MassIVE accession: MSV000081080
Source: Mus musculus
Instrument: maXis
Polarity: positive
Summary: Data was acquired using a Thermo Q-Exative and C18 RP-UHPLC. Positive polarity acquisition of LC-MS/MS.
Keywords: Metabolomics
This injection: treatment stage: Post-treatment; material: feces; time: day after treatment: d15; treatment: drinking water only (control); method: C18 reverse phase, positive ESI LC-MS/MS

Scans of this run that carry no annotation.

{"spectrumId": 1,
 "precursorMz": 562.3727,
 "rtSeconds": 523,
 "peak_list": [[79.067, 35], [117.090, 29], [131.069, 26], [164.923, 25], [266.100, 23], [274.209, 22], [289.169, 24], [293.689, 27], [305.166, 26], [322.900, 28], [325.678, 25], [331.208, 24], [346.193, 23], [366.713, 25], [389.256, 42], [400.836, 24], [403.215, 22], [427.210, 24], [428.299, 24], [432.779, 25], [449.294, 22], [453.285, 24], [459.259, 24], [491.256, 22], [505.336, 39], [520.867, 24], [543.789, 28], [548.845, 22], [551.295, 24], [559.214, 24], [559.350, 22], [560.427, 32], [562.372, 100]]}

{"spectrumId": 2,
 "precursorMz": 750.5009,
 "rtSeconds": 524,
 "peak_list": [[87.045, 2], [115.074, 3], [117.049, 2], [146.092, 2], [175.135, 2], [181.085, 2], [191.127, 2], [218.932, 2], [313.202, 2], [389.262, 2], [412.264, 2], [433.259, 3], [491.279, 2], [521.319, 2], [579.379, 2], [665.408, 2], [689.125, 2], [693.138, 2], [697.099, 2], [703.482, 3], [703.800, 3], [704.136, 3], [717.986, 2], [722.004, 4], [730.450, 2], [733.141, 2], [733.796, 2], [739.759, 2], [747.487, 8], [747.717, 2], [747.823, 4], [748.156, 10], [748.502, 3], [748.829, 3], [748.957, 2], [750.501, 100]]}

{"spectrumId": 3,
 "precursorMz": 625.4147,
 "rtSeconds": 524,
 "peak_list": [[133.089, 4], [157.125, 6], [175.137, 3], [240.921, 3], [255.161, 3], [331.961, 3], [373.970, 3], [414.985, 3], [415.972, 4], [451.222, 4], [475.994, 3], [487.322, 4], [491.295, 5], [539.301, 4], [540.015, 7], [546.272, 3], [571.433, 4], [619.392, 3], [620.373, 4], [622.036, 31], [622.133, 3], [622.726, 5], [623.043, 10], [623.390, 7], [623.708, 20], [623.809, 3], [625.413, 100]]}

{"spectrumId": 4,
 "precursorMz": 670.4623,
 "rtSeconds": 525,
 "peak_list": [[115.078, 1], [117.095, 1], [175.137, 2], [186.124, 1], [214.120, 1], [233.179, 1], [234.184, 1], [331.210, 1], [371.249, 1], [389.255, 3], [390.258, 1], [429.283, 1], [447.300, 2], [449.276, 1], [505.347, 2], [563.381, 2], [614.750, 1], [621.424, 1], [625.412, 1], [626.089, 1], [656.657, 1], [667.420, 1], [668.078, 1], [668.416, 2], [668.769, 1], [670.462, 100]]}

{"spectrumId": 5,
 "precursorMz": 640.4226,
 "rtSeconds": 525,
 "peak_list": [[117.090, 6], [344.851, 6], [389.258, 5], [417.248, 5], [437.195, 5], [445.273, 4], [447.302, 6], [484.293, 4], [490.362, 4], [505.309, 4], [505.346, 4], [516.841, 5], [561.352, 4], [580.880, 4], [585.730, 5], [596.068, 7], [600.315, 4], [600.369, 4], [621.422, 5], [635.756, 5], [637.401, 7], [638.388, 16], [638.722, 19], [640.423, 100]]}

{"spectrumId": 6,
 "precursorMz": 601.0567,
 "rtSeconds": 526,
 "peak_list": [[115.074, 15], [233.175, 13], [313.203, 18], [331.214, 14], [351.730, 12], [358.228, 11], [363.165, 26], [373.248, 14], [389.252, 18], [393.211, 29], [410.151, 14], [418.257, 15], [419.259, 18], [421.209, 16], [429.279, 14], [447.295, 30], [460.300, 15], [483.295, 14], [505.331, 20], [538.854, 12], [563.382, 15], [581.367, 12], [581.403, 16], [589.411, 14], [597.736, 12], [601.053, 100]]}

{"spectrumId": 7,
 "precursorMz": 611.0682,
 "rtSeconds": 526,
 "peak_list": [[89.060, 4], [103.037, 3], [146.101, 3], [177.114, 3], [188.099, 4], [226.041, 3], [305.162, 3], [331.201, 3], [349.184, 5], [373.229, 4], [373.753, 3], [389.250, 3], [390.251, 3], [393.211, 4], [418.255, 5], [437.238, 4], [454.285, 4], [498.811, 3], [506.333, 3], [567.310, 3], [605.744, 3], [608.024, 3], [608.243, 4], [609.037, 4], [609.367, 6], [611.067, 100]]}

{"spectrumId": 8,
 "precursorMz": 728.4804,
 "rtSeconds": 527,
 "peak_list": [[87.041, 2], [108.088, 3], [117.092, 3], [157.124, 3], [173.094, 2], [257.076, 2], [268.115, 2], [331.209, 2], [361.221, 2], [379.296, 2], [389.223, 2], [389.256, 3], [447.258, 2], [483.314, 2], [491.325, 2], [499.806, 2], [505.298, 3], [505.338, 5], [512.242, 2], [535.338, 2], [542.113, 2], [563.567, 2], [621.407, 4], [629.222, 2], [661.452, 3], [669.424, 2], [699.477, 3], [699.984, 5], [700.487, 3], [700.978, 2], [703.457, 4], [704.126, 2], [711.465, 3], [725.770, 2], [726.938, 2], [728.482, 100]]}

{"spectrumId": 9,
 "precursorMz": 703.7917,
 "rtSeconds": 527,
 "peak_list": [[99.080, 6], [117.093, 4], [144.081, 6], [166.089, 3], [177.115, 6], [267.299, 4], [294.937, 4], [303.175, 4], [349.230, 4], [362.429, 3], [368.208, 3], [373.233, 4], [374.233, 4], [393.212, 3], [463.299, 3], [498.312, 5], [542.317, 5], [597.091, 3], [644.101, 5], [644.439, 5], [644.762, 5], [648.777, 4], [656.790, 3], [670.467, 7], [670.955, 8], [699.977, 4], [700.464, 6], [701.758, 6], [702.087, 7], [702.140, 5], [703.791, 100]]}

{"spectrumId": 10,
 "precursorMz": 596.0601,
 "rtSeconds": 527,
 "peak_list": [[88.051, 5], [102.069, 5], [117.089, 6], [133.087, 4], [140.073, 4], [175.133, 6], [177.113, 6], [309.158, 4], [363.164, 6], [371.234, 5], [389.257, 8], [393.214, 9], [395.214, 4], [447.300, 4], [449.301, 5], [451.255, 7], [452.249, 5], [454.259, 6], [505.334, 4], [531.446, 5], [563.369, 5], [567.340, 8], [591.285, 4], [593.359, 8], [593.701, 5], [594.041, 6], [594.417, 4], [596.056, 100]]}

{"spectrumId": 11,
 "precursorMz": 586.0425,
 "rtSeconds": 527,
 "peak_list": [[79.066, 10], [87.047, 12], [166.092, 10], [173.092, 10], [175.136, 16], [221.137, 11], [319.138, 27], [330.714, 11], [344.222, 10], [360.212, 16], [361.204, 10], [367.789, 10], [371.243, 12], [389.246, 13], [390.267, 10], [432.256, 15], [433.281, 17], [444.257, 11], [447.777, 10], [465.270, 10], [476.299, 12], [494.819, 10], [503.320, 14], [505.335, 14], [537.348, 13], [565.007, 10], [566.714, 12], [582.717, 14], [586.042, 100]]}

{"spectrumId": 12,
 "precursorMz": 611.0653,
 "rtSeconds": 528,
 "peak_list": [[66.065, 4], [78.002, 4], [133.084, 5], [313.195, 10], [331.199, 4], [349.179, 4], [353.224, 6], [371.229, 4], [389.252, 7], [393.208, 7], [410.250, 4], [429.279, 4], [440.265, 8], [503.329, 5], [556.353, 6], [586.020, 4], [606.896, 4], [608.048, 6], [608.372, 5], [609.025, 5], [609.370, 4], [611.065, 100]]}

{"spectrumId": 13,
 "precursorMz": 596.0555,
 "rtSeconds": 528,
 "peak_list": [[81.069, 4], [89.061, 4], [94.063, 6], [102.064, 8], [108.085, 4], [117.092, 6], [130.097, 4], [133.086, 5], [217.121, 4], [313.693, 4], [349.181, 4], [389.252, 8], [408.268, 4], [425.230, 4], [425.740, 4], [429.284, 5], [451.246, 4], [465.271, 5], [483.298, 5], [484.308, 4], [505.334, 11], [519.305, 5], [561.376, 4], [565.306, 4], [571.268, 4], [581.354, 6], [592.886, 4], [593.372, 11], [593.689, 6], [594.028, 6], [594.341, 8], [596.052, 100]]}

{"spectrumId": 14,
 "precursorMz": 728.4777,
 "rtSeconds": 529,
 "peak_list": [[89.059, 2], [99.078, 2], [117.089, 4], [166.091, 2], [175.133, 4], [175.166, 2], [181.101, 2], [219.801, 2], [285.168, 2], [331.173, 3], [331.233, 2], [389.212, 3], [389.252, 2], [403.781, 2], [428.734, 2], [447.259, 2], [447.285, 2], [505.335, 2], [599.387, 2], [668.376, 2], [678.109, 2], [688.773, 2], [699.471, 5], [699.915, 2], [699.971, 3], [700.475, 3], [703.791, 3], [704.115, 2], [706.415, 2], [719.126, 2], [726.446, 2], [728.476, 100]]}

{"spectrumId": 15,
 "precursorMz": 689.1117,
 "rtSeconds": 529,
 "peak_list": [[305.148, 4], [331.200, 4], [447.296, 4], [455.237, 4], [521.324, 4], [532.342, 4], [542.337, 4], [543.351, 6], [596.060, 4], [604.381, 4], [630.077, 5], [634.093, 4], [667.422, 4], [667.657, 4], [679.420, 4], [679.461, 4], [687.071, 7], [687.400, 17], [689.112, 100]]}

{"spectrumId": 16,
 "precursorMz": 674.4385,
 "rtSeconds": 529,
 "peak_list": [[108.090, 3], [117.089, 3], [133.086, 5], [166.093, 3], [305.152, 3], [317.178, 2], [380.220, 3], [403.229, 4], [461.279, 3], [468.295, 3], [490.287, 2], [614.747, 3], [615.069, 4], [637.403, 2], [641.434, 3], [641.922, 3], [653.044, 3], [670.452, 3], [670.957, 27], [671.457, 16], [671.743, 5], [671.834, 3], [671.956, 6], [672.082, 3], [672.397, 3], [672.463, 5], [672.671, 3], [672.737, 4], [674.438, 100]]}

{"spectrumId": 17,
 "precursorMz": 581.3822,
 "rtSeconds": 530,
 "peak_list": [[88.051, 5], [99.083, 8], [103.039, 6], [115.074, 6], [117.088, 6], [117.110, 5], [133.085, 5], [177.112, 6], [301.143, 5], [313.202, 4], [329.188, 5], [331.209, 5], [338.197, 5], [345.189, 5], [389.256, 6], [403.233, 7], [404.262, 5], [425.761, 7], [447.297, 4], [491.282, 5], [505.332, 7], [512.320, 5], [523.315, 5], [563.370, 6], [568.864, 4], [579.352, 8], [579.714, 6], [581.382, 100]]}

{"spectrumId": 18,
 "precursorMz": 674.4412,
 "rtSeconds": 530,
 "peak_list": [[117.089, 4], [133.084, 5], [175.135, 4], [191.094, 4], [316.181, 3], [331.203, 3], [345.207, 3], [403.230, 4], [430.277, 4], [432.271, 4], [449.271, 4], [461.282, 5], [491.310, 4], [507.298, 4], [563.362, 3], [611.356, 4], [615.077, 5], [641.937, 3], [670.453, 6], [670.960, 19], [671.457, 11], [671.754, 5], [671.956, 11], [672.412, 5], [672.742, 6], [674.439, 100]]}

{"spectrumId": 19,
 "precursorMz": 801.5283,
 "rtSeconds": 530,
 "peak_list": [[87.040, 2], [99.041, 1], [103.040, 3], [108.086, 2], [115.074, 2], [117.092, 2], [151.082, 2], [173.120, 1], [233.175, 3], [302.708, 2], [361.175, 2], [361.225, 1], [367.274, 2], [419.223, 3], [433.276, 2], [447.298, 3], [497.825, 1], [505.334, 1], [535.309, 3], [563.373, 1], [567.352, 1], [581.397, 2], [593.349, 2], [682.374, 1], [709.448, 2], [733.148, 1], [772.528, 2], [773.018, 1], [781.847, 2], [782.181, 1], [782.848, 2], [794.248, 1], [794.309, 1], [799.464, 2], [800.021, 1], [801.525, 100]]}

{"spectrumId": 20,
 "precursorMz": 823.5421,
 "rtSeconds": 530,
 "peak_list": [[103.037, 3], [117.090, 6], [133.086, 2], [151.090, 2], [172.104, 2], [173.118, 2], [177.115, 2], [193.114, 2], [244.167, 3], [313.198, 3], [325.187, 2], [348.951, 2], [373.250, 2], [389.247, 3], [420.714, 2], [435.260, 2], [463.247, 2], [475.301, 2], [505.332, 3], [507.340, 2], [521.301, 3], [563.362, 2], [614.390, 2], [653.400, 2], [673.714, 2], [696.813, 2], [751.067, 2], [766.493, 2], [775.395, 2], [776.847, 2], [788.024, 3], [790.493, 4], [796.043, 2], [813.482, 2], [821.562, 3], [823.539, 100]]}

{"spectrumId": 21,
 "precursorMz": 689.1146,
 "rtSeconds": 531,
 "peak_list": [[99.085, 5], [108.090, 5], [117.091, 17], [133.090, 6], [144.085, 8], [157.123, 5], [158.077, 5], [177.117, 5], [186.131, 5], [264.051, 6], [302.715, 5], [377.219, 6], [389.252, 8], [410.755, 5], [447.292, 8], [448.262, 5], [498.304, 6], [499.265, 5], [505.332, 6], [563.376, 5], [569.325, 6], [596.381, 7], [623.753, 5], [629.748, 17], [630.085, 14], [630.753, 5], [648.759, 5], [674.438, 5], [679.451, 6], [686.431, 5], [687.085, 8], [687.409, 11], [687.530, 6], [689.116, 100]]}

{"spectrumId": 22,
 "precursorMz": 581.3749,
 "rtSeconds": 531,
 "peak_list": [[99.081, 4], [174.032, 3], [184.070, 4], [255.150, 4], [305.159, 4], [331.209, 3], [349.147, 4], [388.236, 5], [389.245, 4], [403.237, 6], [407.229, 8], [421.241, 6], [447.286, 6], [458.799, 4], [483.797, 5], [505.330, 9], [523.314, 5], [557.694, 4], [561.355, 4], [563.422, 3], [563.984, 4], [576.282, 5], [579.339, 8], [579.441, 3], [581.373, 100]]}

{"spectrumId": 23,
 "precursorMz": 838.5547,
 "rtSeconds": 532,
 "peak_list": [[117.093, 3], [175.131, 4], [215.144, 1], [226.955, 2], [235.053, 1], [313.197, 2], [320.167, 1], [331.200, 2], [343.226, 2], [389.246, 3], [439.275, 1], [447.290, 4], [467.801, 1], [493.301, 2], [505.325, 2], [551.322, 2], [628.745, 2], [651.438, 2], [674.439, 1], [726.491, 2], [751.887, 2], [781.500, 1], [783.489, 2], [789.171, 2], [835.043, 2], [835.514, 2], [836.025, 1], [836.583, 2], [838.557, 100]]}

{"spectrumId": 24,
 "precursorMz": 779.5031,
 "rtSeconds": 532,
 "peak_list": [[89.058, 1], [99.077, 2], [108.087, 3], [117.089, 2], [157.100, 2], [157.116, 2], [175.132, 2], [177.117, 2], [179.059, 1], [215.141, 2], [301.109, 1], [331.202, 2], [375.202, 2], [389.253, 2], [433.237, 2], [447.288, 2], [461.280, 2], [476.297, 1], [477.280, 2], [506.981, 2], [563.369, 3], [666.412, 2], [719.089, 2], [722.098, 1], [723.156, 2], [723.429, 2], [726.459, 2], [731.811, 1], [735.095, 1], [739.465, 2], [743.500, 3], [743.988, 2], [750.495, 2], [750.998, 2], [776.831, 1], [779.506, 100]]}

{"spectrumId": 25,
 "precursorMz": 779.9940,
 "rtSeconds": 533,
 "peak_list": [[108.085, 2], [113.068, 1], [117.088, 2], [131.070, 2], [164.069, 2], [166.118, 2], [173.115, 2], [208.110, 2], [233.171, 2], [303.180, 2], [331.200, 3], [375.193, 3], [389.233, 2], [549.308, 2], [549.375, 2], [563.356, 2], [607.373, 2], [660.402, 2], [665.398, 1], [673.442, 2], [679.416, 2], [694.701, 2], [719.967, 2], [722.789, 2], [723.140, 2], [723.447, 2], [724.744, 2], [736.883, 2], [737.465, 2], [738.474, 3], [743.468, 2], [750.490, 3], [750.985, 2], [751.483, 2], [776.980, 1], [779.993, 100]]}

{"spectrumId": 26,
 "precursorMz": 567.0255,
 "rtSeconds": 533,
 "peak_list": [[87.047, 6], [166.094, 5], [177.104, 8], [226.949, 11], [255.147, 5], [284.150, 5], [313.188, 8], [319.161, 8], [322.852, 6], [327.212, 5], [331.201, 5], [368.724, 5], [374.212, 5], [379.238, 5], [389.232, 6], [390.240, 5], [391.212, 6], [421.228, 5], [447.274, 8], [461.287, 6], [477.775, 5], [490.293, 7], [504.327, 7], [507.321, 7], [548.866, 5], [549.658, 5], [565.316, 5], [567.024, 100]]}

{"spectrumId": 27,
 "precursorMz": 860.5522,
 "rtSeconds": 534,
 "peak_list": [[97.064, 4], [133.083, 3], [137.099, 3], [144.072, 3], [157.111, 4], [166.123, 4], [173.092, 4], [175.088, 4], [175.124, 3], [186.115, 4], [193.053, 4], [215.143, 4], [233.168, 4], [286.813, 4], [290.044, 4], [302.793, 3], [363.176, 4], [387.221, 4], [421.222, 3], [422.245, 3], [448.271, 3], [561.329, 3], [563.374, 6], [603.380, 4], [705.083, 4], [761.745, 4], [766.180, 3], [766.830, 4], [775.319, 4], [795.008, 5], [795.520, 3], [799.526, 4], [831.511, 3], [856.563, 5], [858.124, 3], [860.553, 100]]}

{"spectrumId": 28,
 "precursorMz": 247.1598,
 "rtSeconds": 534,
 "peak_list": [[83.059, 8], [98.053, 8], [107.059, 20], [124.083, 100], [124.108, 12], [124.154, 5], [125.087, 9], [134.975, 10], [140.999, 6], [148.049, 5], [148.083, 50], [148.105, 5], [150.127, 7], [152.064, 10], [161.101, 10], [165.110, 13], [166.115, 6], [202.092, 8], [206.139, 7], [227.075, 5], [232.051, 8], [237.114, 5], [245.018, 8], [245.109, 11]]}

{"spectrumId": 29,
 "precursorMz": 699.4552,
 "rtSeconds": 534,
 "peak_list": [[117.087, 2], [118.088, 1], [133.083, 1], [157.117, 1], [166.086, 1], [175.130, 1], [186.122, 1], [233.171, 1], [255.149, 1], [389.240, 1], [432.254, 1], [447.280, 1], [505.322, 1], [563.363, 1], [621.407, 1], [622.408, 1], [644.078, 1], [674.745, 1], [678.754, 1], [679.111, 1], [691.314, 1], [696.849, 1], [699.456, 100]]}

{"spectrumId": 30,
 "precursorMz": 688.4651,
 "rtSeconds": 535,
 "peak_list": [[99.075, 17], [115.074, 14], [117.089, 50], [175.129, 50], [186.118, 20], [198.110, 15], [233.169, 37], [255.149, 19], [295.173, 13], [313.190, 23], [331.201, 28], [371.224, 33], [389.240, 72], [390.243, 16], [429.269, 18], [432.244, 14], [447.278, 89], [448.283, 16], [487.314, 19], [503.299, 14], [505.320, 100], [506.329, 21], [545.353, 14], [561.346, 32], [563.361, 43], [564.367, 33], [619.401, 17], [620.386, 14], [621.398, 38], [621.466, 13], [622.408, 13], [644.728, 19], [645.060, 16], [677.404, 18], [679.442, 48], [680.458, 22]]}

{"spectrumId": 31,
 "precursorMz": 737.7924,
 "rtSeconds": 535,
 "peak_list": [[101.096, 4], [133.082, 6], [158.960, 5], [177.108, 6], [286.174, 3], [388.718, 3], [391.221, 4], [411.198, 4], [437.228, 4], [441.250, 3], [448.257, 5], [454.949, 3], [505.294, 3], [547.319, 4], [565.324, 3], [678.097, 5], [678.425, 4], [678.764, 5], [683.415, 4], [699.453, 4], [699.958, 12], [700.470, 6], [700.967, 4], [725.439, 4], [728.756, 5], [734.758, 4], [735.087, 5], [735.463, 21], [735.750, 4], [735.970, 24], [736.085, 5], [737.790, 100]]}

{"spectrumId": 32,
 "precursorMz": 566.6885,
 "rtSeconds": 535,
 "peak_list": [[69.031, 9], [90.976, 8], [99.079, 8], [117.089, 13], [145.101, 10], [175.111, 8], [189.123, 8], [195.088, 9], [208.067, 8], [226.944, 17], [251.104, 9], [274.205, 11], [313.241, 8], [319.167, 12], [343.179, 8], [374.216, 14], [377.197, 8], [383.280, 11], [389.236, 11], [431.258, 8], [447.279, 17], [461.286, 10], [479.272, 10], [480.275, 15], [488.790, 9], [507.298, 9], [526.305, 9], [545.355, 8], [563.365, 9], [564.635, 8], [566.688, 100]]}

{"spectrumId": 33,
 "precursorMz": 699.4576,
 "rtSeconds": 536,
 "peak_list": [[99.077, 1], [108.082, 1], [117.090, 1], [133.085, 1], [144.073, 1], [166.088, 1], [175.129, 1], [186.117, 1], [210.044, 1], [215.138, 1], [233.176, 1], [313.190, 1], [339.177, 1], [382.219, 1], [389.241, 1], [418.248, 1], [424.147, 1], [426.235, 1], [441.249, 1], [447.281, 2], [448.287, 1], [491.786, 1], [505.320, 2], [563.355, 1], [564.360, 2], [621.409, 1], [674.083, 1], [674.428, 1], [679.090, 1], [679.447, 1], [680.445, 1], [699.458, 100]]}

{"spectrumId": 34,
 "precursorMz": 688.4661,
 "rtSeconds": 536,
 "peak_list": [[87.044, 15], [117.088, 87], [133.086, 17], [157.097, 12], [175.128, 49], [186.118, 13], [197.108, 12], [233.172, 39], [256.151, 12], [313.190, 43], [331.198, 24], [371.234, 28], [389.241, 76], [390.247, 28], [429.272, 24], [437.235, 12], [445.269, 15], [447.281, 100], [448.285, 25], [449.300, 15], [491.793, 13], [503.304, 12], [505.317, 70], [506.329, 15], [545.360, 20], [561.341, 12], [563.359, 40], [603.380, 12], [619.377, 17], [621.397, 50], [630.716, 17], [644.739, 14], [645.063, 25], [645.411, 15], [679.442, 47], [685.362, 12]]}

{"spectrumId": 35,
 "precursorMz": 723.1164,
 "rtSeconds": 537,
 "peak_list": [[99.078, 4], [133.081, 3], [144.072, 3], [166.082, 3], [253.142, 3], [331.188, 3], [347.202, 3], [390.211, 3], [393.192, 3], [403.218, 3], [433.268, 3], [455.268, 4], [520.316, 3], [545.364, 3], [567.327, 2], [611.343, 2], [623.375, 4], [629.378, 3], [663.772, 3], [668.425, 4], [676.399, 3], [681.431, 3], [683.398, 3], [698.107, 3], [699.094, 3], [712.436, 4], [720.098, 5], [720.477, 3], [720.775, 4], [720.967, 3], [721.089, 4], [721.471, 36], [723.118, 100]]}

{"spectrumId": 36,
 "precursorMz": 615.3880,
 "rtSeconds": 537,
 "peak_list": [[117.086, 8], [133.087, 10], [144.076, 7], [177.107, 5], [178.113, 6], [233.169, 6], [313.194, 5], [329.159, 5], [329.235, 17], [349.174, 7], [364.156, 5], [375.223, 7], [381.211, 6], [389.240, 7], [393.196, 6], [403.214, 5], [447.276, 6], [451.290, 6], [454.256, 6], [477.283, 6], [483.269, 10], [490.290, 7], [509.275, 7], [523.304, 6], [537.265, 6], [595.351, 5], [610.083, 5], [613.418, 5], [613.685, 6], [615.387, 100]]}

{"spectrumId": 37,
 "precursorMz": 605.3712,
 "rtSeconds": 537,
 "peak_list": [[87.043, 15], [210.044, 15], [255.147, 15], [319.131, 17], [319.170, 15], [345.191, 13], [347.197, 14], [349.168, 23], [361.205, 23], [374.213, 13], [377.170, 12], [380.235, 20], [389.235, 37], [419.247, 12], [447.280, 32], [448.285, 14], [449.262, 18], [463.258, 13], [465.245, 15], [476.286, 17], [493.267, 13], [498.823, 18], [505.309, 19], [506.322, 17], [511.296, 12], [563.847, 21], [582.364, 15], [586.375, 20], [601.214, 12], [602.503, 25], [603.388, 31], [605.372, 100]]}

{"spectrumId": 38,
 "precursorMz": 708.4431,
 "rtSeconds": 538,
 "peak_list": [[108.084, 3], [115.071, 3], [117.087, 3], [133.083, 7], [166.084, 4], [305.146, 3], [319.171, 3], [349.175, 4], [377.164, 3], [389.229, 3], [393.204, 3], [437.229, 3], [439.280, 3], [461.269, 3], [477.294, 3], [480.311, 4], [481.253, 3], [483.794, 4], [505.800, 3], [539.292, 3], [549.340, 4], [593.359, 3], [597.350, 3], [639.379, 3], [648.749, 3], [651.372, 3], [667.392, 3], [670.442, 10], [670.941, 3], [697.420, 4], [706.439, 17], [706.744, 3], [708.443, 100]]}

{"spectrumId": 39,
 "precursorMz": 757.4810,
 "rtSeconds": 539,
 "peak_list": [[117.088, 3], [157.089, 2], [157.117, 4], [186.120, 2], [215.140, 3], [217.133, 2], [309.223, 3], [331.199, 2], [361.214, 4], [371.223, 3], [389.239, 5], [401.255, 2], [427.203, 2], [432.751, 2], [445.274, 3], [447.249, 4], [447.282, 4], [473.292, 2], [487.311, 3], [503.304, 2], [541.302, 2], [579.336, 2], [593.371, 2], [610.339, 2], [621.395, 2], [687.068, 2], [697.778, 3], [708.452, 4], [709.446, 6], [728.481, 5], [728.980, 4], [737.468, 3], [755.127, 3], [755.308, 2], [755.434, 4], [757.479, 100]]}

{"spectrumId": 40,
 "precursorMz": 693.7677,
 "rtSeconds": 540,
 "peak_list": [[87.041, 5], [117.086, 7], [133.079, 4], [175.130, 4], [188.100, 3], [255.152, 3], [305.183, 3], [319.161, 3], [351.250, 4], [389.234, 5], [393.203, 4], [396.226, 4], [418.242, 3], [421.228, 3], [432.245, 3], [437.222, 3], [447.280, 5], [449.254, 3], [504.311, 3], [505.321, 5], [535.309, 3], [549.329, 3], [634.060, 3], [634.404, 4], [634.743, 3], [639.068, 3], [653.392, 3], [683.398, 3], [690.419, 3], [691.734, 5], [692.059, 6], [693.765, 100]]}
